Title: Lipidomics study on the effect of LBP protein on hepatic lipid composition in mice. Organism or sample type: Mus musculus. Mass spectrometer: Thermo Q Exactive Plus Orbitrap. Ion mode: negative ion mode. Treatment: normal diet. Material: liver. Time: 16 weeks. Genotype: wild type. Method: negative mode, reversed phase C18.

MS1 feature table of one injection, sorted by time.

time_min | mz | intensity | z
8.53 | 718.851 | 4.3e4 | -
8.53 | 333.936 | 3.6e4 | -
8.53 | 334.895 | 3.6e4 | -
8.53 | 566.899 | 3.4e4 | -
8.56 | 872.462 | 1.3e5 | -
8.56 | 229.872 | 6.1e4 | -
8.56 | 604.868 | 5.0e4 | -
8.56 | 874.473 | 4.6e4 | -
8.56 | 401.923 | 4.1e4 | -
8.56 | 281.174 | 3.8e4 | -
8.56 | 240.869 | 3.8e4 | -
8.56 | 702.808 | 3.7e4 | -
8.56 | 428.959 | 3.4e4 | -
8.56 | 708.825 | 3.3e4 | -
8.58 | 435.891 | 9.5e4 | -
8.58 | 666.838 | 6.1e4 | -
8.58 | 443.862 | 5.1e4 | -
8.58 | 385.936 | 4.5e4 | -
8.58 | 634.821 | 4.5e4 | -
8.58 | 640.838 | 4.5e4 | -
8.58 | 492.895 | 3.3e4 | -
8.60 | 1004.503 | 2.3e5 | 1
8.60 | 924.514 | 1.4e5 | 1
8.60 | 1072.490 | 7.4e4 | -
8.60 | 858.501 | 6.3e4 | -
8.60 | 325.860 | 4.5e4 | -
8.60 | 452.845 | 4.0e4 | -
8.60 | 393.891 | 3.9e4 | -
8.63 | 297.168 | 4.8e4 | -
8.63 | 221.080 | 3.8e4 | -
8.63 | 245.101 | 3.4e4 | -
8.65 | 796.508 | 1.7e5 | -
8.65 | 1123.508 | 1.4e5 | -
8.67 | 976.501 | 2.2e5 | -
8.67 | 1064.473 | 2.1e5 | -
8.67 | 221.023 | 1.9e5 | -
8.67 | 1116.486 | 1.8e5 | -
8.67 | 1132.461 | 1.3e5 | -
8.67 | 361.161 | 1.0e5 | -
8.67 | 1044.489 | 9.6e4 | -
8.67 | 325.200 | 7.9e4 | -
8.67 | 1038.487 | 7.5e4 | -
8.67 | 225.958 | 6.3e4 | -
8.67 | 221.153 | 5.1e4 | -
8.70 | 867.546 | 2.2e5 | -
8.70 | 932.462 | 1.9e5 | -
8.70 | 964.536 | 1.9e5 | -
8.70 | 212.896 | 1.6e5 | -
8.70 | 247.117 | 1.4e5 | -
8.70 | 316.255 | 1.0e5 | -
8.70 | 213.141 | 8.9e4 | -
8.70 | 229.636 | 8.8e4 | -
8.70 | 309.169 | 7.2e4 | -
8.72 | 806.491 | 2.4e5 | 1
8.72 | 377.270 | 2.1e5 | -
8.72 | 215.020 | 1.7e5 | -
8.72 | 791.537 | 1.6e5 | -
8.72 | 1002.508 | 1.5e5 | -
8.72 | 227.127 | 1.2e5 | -
8.72 | 970.504 | 1.1e5 | -
8.72 | 236.104 | 1.0e5 | -
8.72 | 255.158 | 9.8e4 | -
8.72 | 211.132 | 9.4e4 | -
8.72 | 270.214 | 8.0e4 | -
8.72 | 269.174 | 7.2e4 | -
8.72 | 243.086 | 5.7e4 | -
8.72 | 243.122 | 5.6e4 | -
8.74 | 301.540 | 1.9e5 | -
8.74 | 493.239 | 1.4e5 | -
8.74 | 1184.472 | 1.3e5 | -
8.74 | 341.231 | 1.2e5 | -
8.74 | 267.195 | 8.8e4 | -
8.74 | 344.133 | 8.4e4 | -
8.74 | 241.106 | 8.1e4 | -
8.74 | 346.016 | 7.8e4 | -
8.74 | 243.060 | 7.8e4 | -
8.74 | 1070.497 | 7.2e4 | -
8.74 | 214.951 | 6.1e4 | -
8.76 | 882.543 | 9.1e4 | -
8.76 | 492.359 | 8.9e4 | -
8.76 | 211.096 | 6.7e4 | -
8.76 | 239.090 | 5.9e4 | -
8.79 | 1080.532 | 2.4e5 | 1
8.79 | 379.266 | 1.7e5 | -
8.79 | 788.517 | 1.2e5 | -
8.79 | 309.205 | 1.1e5 | -
8.79 | 219.143 | 9.6e4 | -
8.79 | 202.013 | 6.9e4 | -
8.79 | 289.883 | 6.5e4 | -
8.79 | 230.047 | 5.1e4 | -
8.81 | 866.542 | 1.8e5 | -
8.81 | 239.901 | 1.7e5 | -
8.81 | 1006.530 | 1.2e5 | -
8.81 | 1148.519 | 1.1e5 | -
8.81 | 868.543 | 1.1e5 | -
8.81 | 335.889 | 9.0e4 | -
8.81 | 213.013 | 9.0e4 | -
8.81 | 658.396 | 7.5e4 | -
8.81 | 294.177 | 7.1e4 | -
8.81 | 506.331 | 6.7e4 | -
8.81 | 249.806 | 5.3e4 | -
8.81 | 281.210 | 4.2e4 | -
8.81 | 313.200 | 4.2e4 | -
8.83 | 1019.509 | 2.3e5 | 1
8.83 | 877.521 | 2.0e5 | 1
8.83 | 945.506 | 2.0e5 | 1
8.83 | 805.520 | 1.9e5 | -
8.83 | 459.324 | 1.7e5 | -
8.83 | 745.479 | 1.6e5 | 1
8.83 | 687.540 | 1.6e5 | -
8.83 | 829.468 | 1.6e5 | -
8.83 | 226.964 | 1.5e5 | -
8.83 | 280.936 | 1.3e5 | -
8.83 | 1013.494 | 1.2e5 | -
8.83 | 764.552 | 1.0e5 | -
8.83 | 873.506 | 1.0e5 | -
8.83 | 1087.496 | 9.9e4 | -
8.83 | 799.523 | 8.4e4 | -
8.83 | 241.023 | 7.5e4 | -
8.83 | 1029.465 | 7.4e4 | -
8.83 | 371.898 | 5.8e4 | -
8.83 | 486.349 | 5.6e4 | -
8.83 | 214.143 | 4.8e4 | -
8.83 | 225.148 | 3.8e4 | -
8.86 | 893.488 | 1.9e5 | 1
8.86 | 306.935 | 1.6e5 | -
8.86 | 229.143 | 1.4e5 | -
8.86 | 299.917 | 1.2e5 | -
8.86 | 287.221 | 9.7e4 | -
8.86 | 294.951 | 9.2e4 | -
8.86 | 1009.473 | 8.8e4 | -
8.86 | 201.075 | 8.6e4 | -
8.86 | 889.491 | 7.4e4 | -
8.86 | 241.143 | 7.0e4 | -
8.86 | 508.872 | 7.0e4 | -
8.86 | 229.106 | 6.5e4 | -
8.86 | 241.179 | 5.7e4 | -
8.86 | 207.064 | 5.1e4 | -
8.86 | 356.919 | 4.9e4 | -
8.86 | 218.980 | 4.9e4 | -
8.86 | 203.091 | 4.0e4 | -
8.86 | 968.500 | 3.9e4 | -
8.86 | 245.101 | 3.5e4 | -
8.88 | 446.903 | 2.4e5 | -
8.88 | 986.465 | 2.3e5 | 1
8.88 | 918.477 | 2.2e5 | 1
8.88 | 1060.467 | 1.9e5 | 1
8.88 | 892.484 | 1.8e5 | -
8.88 | 462.875 | 1.8e5 | -
8.88 | 367.904 | 1.6e5 | -
8.88 | 215.031 | 1.5e5 | -
8.88 | 1054.453 | 1.4e5 | -
8.88 | 934.450 | 1.3e5 | -
8.88 | 304.912 | 1.3e5 | -
8.88 | 333.133 | 1.3e5 | -
8.88 | 750.501 | 1.3e5 | -
8.88 | 530.863 | 1.3e5 | -
8.88 | 203.058 | 1.2e5 | -
8.88 | 254.915 | 1.1e5 | -
8.88 | 1122.437 | 1.0e5 | -
8.88 | 208.631 | 9.5e4 | -
8.88 | 500.364 | 9.3e4 | -
8.88 | 435.891 | 9.1e4 | -
8.88 | 288.934 | 8.9e4 | -
8.88 | 388.872 | 8.7e4 | -
8.88 | 907.614 | 7.5e4 | -
8.88 | 598.850 | 7.3e4 | -
8.88 | 524.845 | 7.2e4 | -
8.88 | 576.860 | 7.1e4 | -
8.88 | 457.314 | 6.7e4 | -
8.88 | 455.099 | 6.2e4 | -
8.88 | 439.886 | 5.2e4 | -
8.88 | 510.878 | 5.2e4 | -
8.88 | 297.205 | 4.6e4 | -
8.88 | 271.005 | 4.2e4 | -
8.90 | 520.906 | 1.6e5 | -
8.90 | 514.890 | 1.6e5 | -
8.90 | 914.465 | 1.4e5 | 1
8.90 | 1128.454 | 1.2e5 | -
8.90 | 588.894 | 1.1e5 | -
8.90 | 306.917 | 1.0e5 | -
8.90 | 1002.436 | 9.0e4 | -
8.90 | 650.865 | 8.5e4 | -
8.90 | 442.891 | 8.3e4 | -
8.90 | 685.478 | 7.9e4 | -
8.90 | 372.899 | 7.6e4 | -
8.90 | 982.453 | 7.2e4 | -
8.90 | 1070.424 | 7.2e4 | -
8.90 | 970.486 | 7.1e4 | -
8.90 | 384.859 | 7.0e4 | -
8.90 | 468.893 | 7.0e4 | -
8.90 | 208.882 | 6.7e4 | -
8.90 | 979.447 | 6.5e4 | -
8.90 | 238.930 | 6.4e4 | -
8.90 | 254.937 | 6.4e4 | -
8.90 | 281.174 | 4.1e4 | -
8.90 | 240.869 | 4.0e4 | -
8.90 | 392.893 | 3.9e4 | -
8.93 | 712.488 | 2.4e5 | -
8.93 | 582.878 | 1.2e5 | -
8.93 | 456.859 | 7.6e4 | -
8.93 | 436.875 | 7.2e4 | -
8.93 | 971.500 | 7.2e4 | -
8.93 | 299.184 | 5.1e4 | -
8.93 | 300.900 | 5.1e4 | -
8.93 | 1050.438 | 5.1e4 | -
8.95 | 902.586 | 1.4e5 | -
8.95 | 214.998 | 1.1e5 | -
8.95 | 225.111 | 5.5e4 | -
9.00 | 216.005 | 2.4e5 | -
9.00 | 892.461 | 2.4e5 | -
9.00 | 213.111 | 1.3e5 | -
9.02 | 985.469 | 2.2e5 | -
9.02 | 281.247 | 1.7e5 | -
9.04 | 206.895 | 2.4e5 | -
9.04 | 285.205 | 2.0e5 | -
9.04 | 843.544 | 2.0e5 | -
9.04 | 362.873 | 1.7e5 | -
9.04 | 327.215 | 1.6e5 | -
9.06 | 956.512 | 2.5e5 | -
9.06 | 485.345 | 1.8e5 | -
9.06 | 213.075 | 1.3e5 | -
9.11 | 760.508 | 1.0e5 | -
9.14 | 242.942 | 1.8e5 | -
9.14 | 210.948 | 1.1e5 | -
9.18 | 878.511 | 2.1e5 | -
9.18 | 202.013 | 9.0e4 | -
9.18 | 203.091 | 6.1e4 | -
9.20 | 1568.080 | 2.3e5 | -
9.20 | 837.541 | 1.7e5 | -
9.20 | 916.535 | 1.7e5 | 1
9.20 | 1001.504 | 1.4e5 | -
9.20 | 202.631 | 9.2e4 | -
9.22 | 846.582 | 1.3e5 | -
9.22 | 257.174 | 1.1e5 | -
9.22 | 700.478 | 9.9e4 | -
9.22 | 227.127 | 9.8e4 | -
9.25 | 884.461 | 2.3e5 | -
9.25 | 1696.086 | 1.8e5 | -
9.25 | 989.488 | 1.3e5 | -
9.25 | 236.104 | 1.2e5 | -
9.25 | 241.106 | 1.0e5 | -
9.25 | 217.106 | 8.5e4 | -
9.25 | 325.200 | 8.4e4 | -
9.27 | 1000.501 | 2.3e5 | -
9.27 | 377.270 | 1.8e5 | -
9.27 | 1016.475 | 1.7e5 | -
9.27 | 287.221 | 1.3e5 | -
9.27 | 922.507 | 1.0e5 | -
9.27 | 316.255 | 8.0e4 | -
9.29 | 1586.126 | 1.6e5 | -
9.29 | 215.091 | 1.1e5 | -
9.29 | 219.085 | 6.3e4 | -
9.32 | 230.954 | 2.0e5 | -
9.32 | 207.143 | 2.0e5 | -
9.32 | 1026.515 | 1.1e5 | -
9.32 | 880.534 | 1.1e5 | -
9.32 | 207.394 | 1.0e5 | -
9.32 | 851.558 | 7.8e4 | -
9.34 | 1522.074 | 2.2e5 | 1
9.34 | 443.298 | 7.4e4 | -
9.34 | 214.950 | 7.0e4 | -
9.36 | 936.448 | 2.4e5 | -
9.36 | 1010.452 | 2.1e5 | -
9.36 | 836.471 | 2.0e5 | -
9.36 | 864.448 | 1.8e5 | -
9.36 | 952.421 | 1.4e5 | -
9.36 | 1004.436 | 1.3e5 | -
9.36 | 858.452 | 1.2e5 | -
9.36 | 1175.767 | 1.2e5 | -
9.36 | 294.177 | 1.0e5 | -
9.36 | 239.127 | 7.6e4 | -
9.36 | 207.049 | 6.0e4 | -
9.36 | 281.174 | 4.9e4 | -
9.39 | 894.541 | 8.8e4 | -
9.39 | 879.508 | 7.8e4 | -
9.39 | 335.889 | 7.5e4 | -
9.39 | 270.214 | 7.0e4 | -
9.41 | 776.517 | 1.8e5 | -
9.41 | 377.083 | 9.1e4 | -
9.41 | 229.872 | 7.9e4 | -
9.43 | 1036.468 | 2.1e5 | 1
9.43 | 890.461 | 1.9e5 | 1
9.43 | 1030.451 | 1.8e5 | -
9.43 | 978.437 | 1.6e5 | -
9.43 | 849.492 | 1.5e5 | -
9.43 | 333.133 | 1.1e5 | -
9.43 | 280.936 | 9.7e4 | -
9.43 | 215.031 | 9.4e4 | -
9.43 | 958.447 | 9.3e4 | 1
9.43 | 1104.452 | 9.1e4 | -
9.43 | 254.937 | 5.8e4 | -
9.46 | 910.448 | 2.2e5 | -
9.46 | 862.484 | 1.5e5 | -
9.46 | 848.539 | 1.4e5 | 1
9.46 | 848.481 | 1.3e5 | -
9.46 | 862.591 | 8.9e4 | -
9.46 | 916.468 | 8.8e4 | -
9.46 | 267.195 | 6.7e4 | -
9.46 | 390.904 | 6.2e4 | -
9.46 | 272.229 | 5.7e4 | -
9.46 | 203.091 | 5.0e4 | -
9.48 | 1091.521 | 2.3e5 | 1
9.48 | 988.545 | 1.7e5 | 1
9.48 | 221.890 | 1.7e5 | -
9.48 | 841.516 | 9.8e4 | -
9.48 | 232.930 | 8.1e4 | -
9.48 | 762.581 | 7.7e4 | -
9.48 | 221.153 | 6.8e4 | -
9.50 | 880.588 | 1.8e5 | -
9.50 | 208.063 | 6.4e4 | -
9.50 | 329.231 | 5.8e4 | -
9.50 | 313.200 | 5.0e4 | -
9.50 | 233.928 | 4.4e4 | -
9.52 | 886.544 | 2.1e5 | -
9.52 | 958.529 | 2.0e5 | 1
9.52 | 1100.520 | 1.6e5 | -
9.52 | 768.551 | 1.3e5 | -
9.52 | 1042.488 | 1.3e5 | -
9.52 | 1026.516 | 1.3e5 | -
9.52 | 954.517 | 9.8e4 | -
9.52 | 207.394 | 8.5e4 | -
9.52 | 207.149 | 8.2e4 | -
9.52 | 204.028 | 8.0e4 | -
9.52 | 307.189 | 5.4e4 | -
9.52 | 229.179 | 5.3e4 | -
9.55 | 810.563 | 1.5e5 | 1
9.55 | 301.538 | 1.5e5 | -
9.55 | 1094.504 | 8.4e4 | -
9.55 | 834.453 | 8.1e4 | -
9.55 | 830.490 | 4.6e4 | -
9.57 | 858.544 | 2.4e5 | 1
9.57 | 912.449 | 2.3e5 | 1
9.57 | 860.433 | 2.1e5 | 1
9.57 | 986.453 | 2.1e5 | -
9.57 | 840.449 | 1.7e5 | -
9.57 | 799.480 | 1.4e5 | -
9.57 | 812.472 | 1.3e5 | -
9.57 | 980.436 | 1.1e5 | -
9.57 | 1054.442 | 8.8e4 | -
9.57 | 896.475 | 7.9e4 | -
9.57 | 255.158 | 7.8e4 | -
9.57 | 255.122 | 7.8e4 | -
9.57 | 935.452 | 6.3e4 | -
9.57 | 299.184 | 4.8e4 | -
9.59 | 967.549 | 1.5e5 | -
9.59 | 219.843 | 6.9e4 | -
9.59 | 269.174 | 6.8e4 | -
9.59 | 271.117 | 5.6e4 | -
9.59 | 225.958 | 4.9e4 | -
9.64 | 990.562 | 1.4e5 | 1
9.64 | 866.587 | 1.2e5 | -
9.64 | 976.547 | 9.9e4 | -
9.64 | 1058.550 | 6.9e4 | 1
9.64 | 506.332 | 5.9e4 | -
9.64 | 346.015 | 5.6e4 | -
9.64 | 1006.514 | 3.6e4 | -
9.64 | 214.024 | 3.5e4 | -
9.66 | 870.477 | 2.4e5 | 1
9.66 | 1012.468 | 2.1e5 | 1
9.66 | 938.465 | 1.7e5 | -
9.66 | 1006.451 | 1.4e5 | 1
9.66 | 866.460 | 1.3e5 | 1
9.66 | 886.449 | 1.3e5 | 1
9.66 | 954.437 | 1.1e5 | -
9.66 | 1080.454 | 1.1e5 | 1
9.66 | 825.493 | 9.9e4 | -
9.66 | 934.451 | 9.7e4 | -
9.66 | 800.480 | 9.1e4 | -
9.66 | 860.470 | 8.9e4 | -
9.66 | 824.480 | 8.6e4 | -
9.66 | 493.239 | 8.1e4 | -
9.66 | 892.468 | 8.0e4 | 1
9.66 | 840.512 | 7.6e4 | -
9.66 | 1074.437 | 7.2e4 | -
9.66 | 455.099 | 6.5e4 | -
9.66 | 960.457 | 6.3e4 | -
9.66 | 213.148 | 6.3e4 | -
9.66 | 215.068 | 5.5e4 | -
9.69 | 254.915 | 1.2e5 | -
9.69 | 745.480 | 1.0e5 | -
9.69 | 1090.412 | 7.0e4 | -
9.69 | 243.086 | 5.8e4 | -
9.69 | 316.873 | 5.1e4 | -
9.69 | 903.511 | 4.9e4 | -
9.69 | 317.949 | 4.6e4 | -
9.69 | 257.101 | 4.5e4 | -
9.69 | 644.847 | 4.3e4 | -
9.71 | 326.901 | 2.3e5 | -
9.71 | 226.964 | 1.3e5 | -
9.71 | 299.917 | 1.0e5 | -
9.71 | 761.530 | 1.0e5 | -
9.71 | 650.399 | 8.7e4 | -
9.71 | 568.492 | 7.5e4 | -
9.71 | 536.881 | 6.0e4 | -
9.71 | 592.834 | 5.5e4 | -
9.71 | 390.890 | 5.5e4 | -
9.71 | 240.869 | 4.9e4 | -
9.71 | 316.885 | 4.5e4 | -
9.71 | 232.913 | 4.2e4 | -
